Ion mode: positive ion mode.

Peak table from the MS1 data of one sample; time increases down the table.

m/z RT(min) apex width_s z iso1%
638.645 16.35 6.8e1 6 - -
560.515 16.35 6.1e1 9 - -
143.066 16.35 3.0e1 3 - -
407.327 16.35 2.6e1 9 - -
480.449 16.35 2.6e1 4 - -
631.590 16.36 5.2e1 10 - -
506.457 16.36 4.3e1 10 - -
675.650 16.36 4.1e1 6 - -
556.463 16.36 1.6e1 5 - -
741.838 16.36 1.4e1 3 - -
540.548 16.37 6.3e1 6 - -
619.584 16.37 5.8e1 5 - -
688.668 16.37 5.8e1 27 - -
510.497 16.37 5.2e1 4 - -
670.608 16.37 4.2e1 2 - -
362.919 16.37 3.9e1 4 - -
601.533 16.37 3.6e1 5 - -
103.958 16.37 2.5e1 3 - -
763.498 16.37 1.6e1 3 - -
586.514 16.38 4.7e1 7 - -
597.599 16.38 4.5e1 3 - -
706.700 16.38 4.1e1 4 - -
466.425 16.38 2.1e1 4 - -
974.787 16.38 1.2e1 3 - -
664.667 16.39 7.4e1 10 - -
520.483 16.39 5.0e1 7 - -
612.634 16.39 4.0e1 6 - -
535.497 16.39 3.6e1 13 - -
533.477 16.39 3.1e1 3 - -
485.355 16.39 2.9e1 5 - -
543.556 16.39 1.9e1 4 - -
537.910 16.39 1.6e1 3 - -
452.398 16.39 1.4e1 4 - -
662.652 16.40 6.7e1 8 - -
666.663 16.40 5.9e1 6 - -
553.544 16.40 5.3e1 12 - -
656.602 16.40 5.1e1 5 - -
642.579 16.40 5.1e1 5 - -
645.589 16.40 4.6e1 8 - -
452.293 16.40 2.9e1 3 - -
427.300 16.40 2.6e1 4 - -
143.069 16.40 2.6e1 8 - -
715.685 16.40 1.9e1 5 - -
768.720 16.40 1.2e1 3 - -
548.507 16.40 7.1e1 9 - -
621.605 16.40 6.8e1 37 - -
702.682 16.40 4.5e1 10 - -
570.580 16.40 4.5e1 6 - -
656.589 16.40 4.1e1 10 - -
532.470 16.40 4.0e1 10 - -
561.515 16.40 3.7e1 4 - -
506.468 16.40 3.3e1 4 - -
720.744 16.40 2.7e1 4 - -
186.143 16.40 1.8e1 16 - -
158.965 16.41 6.0e1 15 - -
534.493 16.41 5.8e1 4 - -
600.543 16.41 5.6e1 10 - -
508.484 16.41 4.7e1 13 - -
837.581 16.41 4.3e1 4 - -
413.272 16.41 4.2e1 18 - -
558.502 16.41 3.7e1 5 - -
527.532 16.41 3.0e1 13 - -
338.341 16.41 2.9e1 8 - -
605.883 16.41 2.1e1 6 - -
661.630 16.42 5.2e1 10 - -
704.685 16.42 4.5e1 5 - -
629.571 16.42 3.5e1 4 - -
716.687 16.42 3.5e1 8 - -
184.980 16.42 2.9e1 5 - -
838.815 16.42 1.9e1 5 - -
602.558 16.43 7.4e1 18 - -
565.543 16.43 5.2e1 19 - -
684.635 16.43 4.0e1 5 - -
441.337 16.43 3.7e1 4 - -
714.667 16.43 2.8e1 4 - -
523.503 16.43 2.7e1 4 - -
653.681 16.43 2.5e1 4 - -
464.412 16.43 2.3e1 3 - -
504.454 16.43 2.1e1 7 - -
530.450 16.43 2.0e1 6 - -
490.428 16.43 1.6e1 7 - -
540.540 16.44 6.1e1 7 - -
609.605 16.44 5.9e1 5 - -
647.605 16.44 5.9e1 5 - -
563.531 16.44 4.5e1 5 - -
504.440 16.44 2.4e1 5 - -
393.297 16.44 2.2e1 4 - -
511.498 16.44 2.2e1 6 - -
136.023 16.44 1.3e1 6 - -
540.534 16.45 6.6e1 9 - -
526.522 16.45 6.0e1 10 - -
686.650 16.45 4.7e1 3 - -
659.619 16.45 4.5e1 6 - -
601.525 16.45 3.8e1 6 - -
541.557 16.45 2.7e1 4 - -
726.689 16.45 2.4e1 5 - -
768.736 16.45 1.4e1 4 - -
587.519 16.46 3.8e1 10 - -
525.510 16.46 3.8e1 5 - -
693.664 16.46 2.9e1 4 - -
505.447 16.46 2.0e1 6 - -
401.930 16.46 1.7e1 6 - -
115.082 16.47 2.3e1 4 - -
736.753 16.47 1.8e1 5 - -
733.726 16.47 1.5e1 4 - -
100.504 16.47 1.1e1 5 - -
265.963 16.48 6.1e1 12 - -
605.564 16.48 5.5e1 5 - -
512.506 16.48 4.5e1 3 - -
589.537 16.48 4.5e1 14 - -
615.545 16.48 4.2e1 4 - -
498.892 16.48 3.2e1 7 - -
770.852 16.48 2.2e1 4 - -
519.469 16.48 2.1e1 4 - -
485.365 16.48 2.1e1 4 - -
497.488 16.48 2.1e1 7 - -
759.713 16.48 1.9e1 3 - -
685.414 16.48 1.4e1 2 - -
674.655 16.49 6.9e1 3 - -
614.550 16.49 5.4e1 5 - -
631.585 16.49 4.9e1 7 - -
520.479 16.49 4.8e1 7 - -
583.598 16.49 4.1e1 4 - -
677.668 16.49 4.0e1 9 - -
430.906 16.50 6.3e1 8 - -
522.488 16.50 5.7e1 8 - -
654.614 16.50 5.1e1 3 - -
702.680 16.50 4.9e1 7 - -
547.490 16.50 3.4e1 3 - -
103.957 16.50 2.5e1 6 - -
635.614 16.51 6.2e1 2 - -
633.604 16.51 5.8e1 20 - -
534.501 16.51 5.8e1 6 - -
609.586 16.51 5.5e1 7 - -
680.681 16.51 4.5e1 6 - -
498.898 16.51 3.4e1 14 - -
500.513 16.51 2.5e1 3 - -
533.462 16.51 2.3e1 5 - -
504.434 16.51 1.6e1 5 - -
800.780 16.51 1.1e1 3 - -
586.534 16.51 4.2e1 4 - -
739.670 16.51 1.7e1 3 - -
692.695 16.52 5.3e1 11 - -
666.677 16.52 4.6e1 7 - -
675.649 16.52 4.3e1 12 - -
734.756 16.52 3.4e1 4 - -
639.662 16.52 3.3e1 4 - -
679.680 16.52 3.0e1 4 - -
738.679 16.52 2.7e1 7 - -
542.547 16.52 2.7e1 6 - -
744.730 16.52 2.1e1 4 - -
642.585 16.53 5.3e1 3 - -
572.506 16.53 4.1e1 4 - -
634.862 16.53 3.5e1 9 - -
531.381 16.53 2.7e1 5 - -
523.493 16.53 2.6e1 4 - -
530.462 16.53 2.5e1 4 - -
514.526 16.53 2.4e1 3 - -
470.468 16.53 2.2e1 8 - -
507.475 16.53 1.8e1 5 - -
406.325 16.54 6.8e1 5 - -
496.477 16.54 4.2e1 11 - -
687.634 16.54 4.1e1 7 - -
631.574 16.55 5.5e1 3 - -
657.599 16.55 5.3e1 11 - -
643.591 16.55 5.1e1 6 - -
597.606 16.55 4.3e1 5 - -
570.585 16.55 3.6e1 4 - -
720.717 16.55 3.2e1 5 - -
355.266 16.55 2.3e1 9 - -
742.712 16.55 2.1e1 6 - -
1215.761 16.55 1.2e1 4 - -
650.655 16.56 7.5e1 6 - -
605.577 16.56 6.1e1 6 - -
542.557 16.56 3.2e1 4 - -
544.482 16.56 2.4e1 3 - -
616.570 16.57 7.1e1 14 - -
615.554 16.57 4.2e1 6 - -
599.526 16.57 4.0e1 6 - -
681.625 16.57 3.7e1 3 - -
669.605 16.57 3.3e1 5 - -
708.718 16.57 3.2e1 12 - -
559.484 16.57 3.0e1 8 - -
513.511 16.57 2.5e1 6 - -
530.829 16.57 1.8e1 4 - -
499.501 16.57 1.3e1 5 - -
624.620 16.57 7.4e1 7 - -
524.507 16.57 6.6e1 5 - -
635.617 16.57 5.7e1 4 - -
603.553 16.57 5.4e1 3 - -
566.881 16.57 4.5e1 9 - -
599.510 16.57 3.3e1 6 - -
535.493 16.57 3.2e1 6 - -
613.534 16.57 3.2e1 6 - -
730.711 16.57 3.2e1 3 - -
906.762 16.57 1.6e1 3 - -
597.468 16.57 1.5e1 7 - -
579.560 16.58 5.7e1 7 - -
670.608 16.58 5.2e1 6 - -
534.486 16.58 4.8e1 4 - -
706.693 16.58 4.0e1 4 - -
718.705 16.58 3.3e1 9 - -
523.499 16.58 2.8e1 3 - -
707.721 16.58 2.5e1 9 - -
766.710 16.58 1.9e1 5 - -
447.894 16.58 1.8e1 3 - -
762.790 16.58 1.4e1 4 - -
406.330 16.59 5.7e1 3 - -
643.575 16.59 4.4e1 6 - -
549.501 16.59 3.6e1 11 - -
521.467 16.59 2.8e1 3 - -
487.357 16.59 2.7e1 4 - -
556.461 16.59 1.6e1 6 - -
414.274 16.59 1.6e1 7 - -
217.103 16.59 1.5e1 7 - -
637.625 16.60 5.8e1 4 - -
567.561 16.60 5.7e1 11 - -
651.636 16.60 4.8e1 4 - -
704.697 16.60 4.4e1 3 - -
570.485 16.60 2.6e1 5 - -
731.692 16.60 2.4e1 8 - -
729.675 16.60 2.3e1 6 - -
341.265 16.60 2.0e1 4 - -
595.582 16.61 6.4e1 23 - -
638.652 16.61 6.3e1 4 - -
674.653 16.61 5.5e1 6 - -
600.536 16.61 4.9e1 10 - -
498.494 16.61 4.4e1 5 - -
533.471 16.61 2.6e1 5 - -
574.518 16.62 6.1e1 6 - -
518.471 16.62 2.6e1 4 - -
760.750 16.62 2.1e1 5 - -
186.150 16.62 1.8e1 4 - -
472.473 16.62 1.7e1 4 - -
540.544 16.62 5.7e1 7 - -
637.639 16.62 4.6e1 4 - -
532.477 16.62 3.5e1 6 - -
752.699 16.62 1.9e1 5 - -
838.817 16.62 1.9e1 4 - -
610.600 16.63 7.3e1 4 - -
529.407 16.63 4.8e1 3 - -
700.656 16.63 4.2e1 4 - -
407.330 16.63 2.1e1 8 - -
740.681 16.63 2.1e1 8 - -
649.620 16.64 6.4e1 5 - -
265.959 16.64 6.2e1 14 - -
593.569 16.64 6.2e1 5 - -
485.370 16.64 4.8e1 5 - -
511.495 16.64 2.8e1 10 - -
497.472 16.64 2.1e1 10 - -
519.461 16.64 2.0e1 6 - -
610.176 16.65 5.7e1 6 - -
551.530 16.65 5.6e1 16 - -
614.542 16.65 5.5e1 6 - -
635.619 16.65 5.3e1 5 - -
553.552 16.65 4.6e1 7 - -
612.538 16.65 4.4e1 3 - -
583.589 16.65 3.7e1 6 - -
556.574 16.65 3.3e1 14 - -
443.331 16.65 2.4e1 5 - -
473.342 16.65 1.5e1 5 - -
630.588 16.66 7.0e1 9 - -
615.543 16.66 4.0e1 4 - -
687.655 16.66 3.7e1 7 - -
243.939 16.66 2.3e1 8 - -
906.800 16.66 1.7e1 4 - -
401.281 16.66 1.4e1 4 - -
609.593 16.67 7.1e1 9 - -
630.576 16.67 6.7e1 4 - -
406.328 16.67 6.5e1 20 - -
522.496 16.67 6.2e1 8 - -
647.621 16.67 5.4e1 4 - -
663.642 16.67 4.5e1 5 - -
541.550 16.67 2.8e1 6 - -
129.989 16.67 2.8e1 8 - -
605.894 16.67 2.0e1 9 - -
144.979 16.68 6.9e1 7 - -
362.926 16.68 5.3e1 22 - -
611.183 16.68 4.4e1 5 - -
146.980 16.68 3.7e1 11 - -
542.546 16.68 3.7e1 10 - -
537.507 16.68 3.5e1 3 - -
770.825 16.68 3.4e1 5 - -
385.292 16.68 1.9e1 3 - -
186.145 16.68 1.7e1 4 - -
136.017 16.68 1.7e1 12 - -
702.684 16.68 4.7e1 5 - -
677.672 16.68 4.0e1 5 - -
469.924 16.68 3.1e1 3 - -
697.645 16.68 2.2e1 5 - -
610.606 16.69 7.3e1 3 - -
279.157 16.69 4.8e1 3 - -
625.207 16.69 2.1e1 3 - -
524.511 16.70 5.9e1 4 - -
508.479 16.70 4.9e1 3 - -
520.470 16.70 4.9e1 4 - -
684.628 16.70 4.7e1 3 - -
584.609 16.70 3.7e1 7 - -
437.346 16.70 2.6e1 3 - -
741.865 16.70 1.4e1 4 - -
607.584 16.71 7.2e1 11 - -
783.556 16.71 6.3e1 4 - -
591.555 16.71 6.0e1 14 - -
547.489 16.71 3.0e1 6 - -
338.335 16.71 2.7e1 4 - -
326.883 16.71 1.9e1 6 - -
371.308 16.72 4.1e1 4 - -
702.844 16.72 3.7e1 7 - -
559.491 16.72 3.0e1 3 - -
740.699 16.72 1.8e1 3 - -
667.555 16.72 1.6e1 4 - -
483.464 16.72 1.3e1 8 - -
674.646 16.73 7.0e1 3 - -
633.602 16.73 5.6e1 9 - -
698.642 16.73 4.4e1 8 - -
569.565 16.73 3.6e1 3 - -
495.461 16.73 1.7e1 9 - -
602.554 16.73 7.0e1 15 - -
666.691 16.73 5.1e1 9 - -
665.648 16.73 5.0e1 5 - -
689.652 16.73 4.4e1 5 - -
561.504 16.73 4.4e1 7 - -
498.897 16.73 4.2e1 5 - -
657.584 16.73 3.9e1 5 - -
655.597 16.73 3.9e1 7 - -
523.496 16.73 3.8e1 6 - -
667.677 16.73 3.3e1 3 - -
575.408 16.73 2.9e1 5 - -
513.509 16.73 2.2e1 6 - -
666.826 16.73 2.0e1 7 - -
500.506 16.73 1.6e1 6 - -
105.951 16.73 1.3e1 4 - -
651.647 16.74 5.6e1 8 - -
575.523 16.74 3.5e1 6 - -
505.444 16.74 1.6e1 5 - -
554.560 16.75 7.2e1 5 - -
630.591 16.75 6.8e1 4 - -
694.681 16.75 3.8e1 5 - -
710.653 16.75 3.1e1 4 - -
527.527 16.75 2.4e1 5 - -
562.528 16.76 7.5e1 11 - -
638.647 16.76 6.2e1 4 - -
645.596 16.76 5.7e1 11 - -
647.623 16.76 5.5e1 6 - -
659.602 16.76 5.1e1 5 - -
615.543 16.76 4.8e1 4 - -
728.674 16.76 2.9e1 4 - -
313.227 16.76 2.3e1 6 - -
619.429 16.76 2.2e1 6 - -
504.461 16.76 2.0e1 4 - -
624.188 16.76 1.5e1 6 - -
656.599 16.77 5.7e1 8 - -
628.572 16.77 5.5e1 21 - -
647.611 16.77 5.3e1 9 - -
520.478 16.77 4.5e1 11 - -
627.536 16.77 3.0e1 5 - -
519.459 16.77 2.6e1 3 - -
748.745 16.77 2.4e1 6 - -
401.931 16.77 2.3e1 9 - -
729.680 16.77 2.2e1 5 - -
673.885 16.77 2.0e1 9 - -
735.790 16.77 1.7e1 5 - -
595.589 16.78 6.5e1 7 - -
672.624 16.78 6.0e1 14 - -
704.697 16.78 5.5e1 8 - -
570.566 16.78 5.5e1 6 - -
633.594 16.78 5.3e1 5 - -
692.694 16.78 5.1e1 4 - -
537.500 16.78 4.1e1 5 - -
565.542 16.79 5.7e1 4 - -
678.689 16.79 5.3e1 5 - -
670.605 16.79 4.7e1 6 - -
496.475 16.79 3.8e1 5 - -
521.481 16.79 3.1e1 4 - -
509.476 16.79 2.4e1 4 - -
447.894 16.79 2.2e1 5 - -
748.768 16.79 1.8e1 7 - -
763.509 16.79 1.4e1 4 - -
554.550 16.79 7.0e1 7 - -
623.619 16.79 6.3e1 3 - -
574.519 16.79 6.2e1 4 - -
663.642 16.79 4.9e1 4 - -
115.085 16.79 4.8e1 15 - -
583.583 16.79 4.5e1 7 - -
690.674 16.80 6.5e1 8 - -
579.563 16.80 6.0e1 4 - -
534.492 16.80 5.6e1 10 - -
577.544 16.80 5.6e1 16 - -
265.959 16.80 5.3e1 9 - -
651.634 16.80 5.1e1 8 - -
566.889 16.80 4.5e1 6 - -
498.888 16.80 4.1e1 4 - -
699.650 16.80 3.0e1 4 - -
700.661 16.81 4.8e1 4 - -
589.533 16.81 4.7e1 4 - -
709.665 16.81 3.3e1 4 - -
598.516 16.81 3.2e1 4 - -
612.659 16.81 2.6e1 5 - -
507.458 16.81 2.4e1 9 - -
355.283 16.81 2.2e1 3 - -
